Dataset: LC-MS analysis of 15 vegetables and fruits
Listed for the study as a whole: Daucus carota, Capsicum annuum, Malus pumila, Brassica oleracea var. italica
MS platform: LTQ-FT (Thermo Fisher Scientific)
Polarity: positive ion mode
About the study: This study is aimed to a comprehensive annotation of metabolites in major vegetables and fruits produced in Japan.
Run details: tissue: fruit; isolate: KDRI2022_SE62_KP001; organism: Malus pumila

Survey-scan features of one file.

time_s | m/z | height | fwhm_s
1362 | 193.071 | 1.2e4 | 79
1374 | 382.019 | 2.4e4 | 53
1384 | 353.065 | 1.2e4 | 32
1388 | 380.111 | 3.4e4 | 28
1388 | 205.089 | 1.2e4 | 137
1407 | 321.014 | 8.6e3 | 47
1430 | 846.070 | 1.8e4 | 88
1433 | 964.827 | 3.1e4 | 59
1433 | 1124.118 | 1.7e4 | 115
1437 | 132.102 | 3.3e4 | 20
1437 | 959.673 | 2.5e4 | 38
1437 | 670.711 | 2.0e4 | 64
1441 | 615.793 | 3.4e4 | 296
1441 | 967.417 | 2.5e4 | 29
1441 | 173.128 | 2.3e4 | 18
1441 | 314.181 | 2.2e4 | 20
1451 | 407.118 | 1.5e4 | 13
1454 | 383.027 | 1.8e4 | 21
1454 | 172.169 | 1.1e4 | 39
1458 | 382.019 | 3.2e4 | 35
1458 | 241.154 | 2.0e4 | 36
1458 | 751.775 | 1.7e4 | 70
1471 | 748.644 | 2.9e4 | 183
1475 | 674.488 | 2.2e4 | 40
1490 | 392.286 | 1.0e4 | 45
1494 | 674.482 | 2.6e4 | 51
1498 | 962.257 | 2.0e4 | 36
1502 | 1105.743 | 1.4e4 | 34
1512 | 307.102 | 8.8e3 | 106
1516 | 321.014 | 1.1e4 | 57
1524 | 436.341 | 3.0e4 | 698
1530 | 670.715 | 1.5e4 | 28
1534 | 172.169 | 8.5e3 | 60
1545 | 747.090 | 3.4e4 | 122
1549 | 440.025 | 2.0e4 | 32
1553 | 967.416 | 2.0e4 | 120
1553 | 205.089 | 1.1e4 | 68
1556 | 302.085 | 1.1e4 | 18
1579 | 207.049 | 1.6e4 | 30
1579 | 411.071 | 1.4e4 | 25
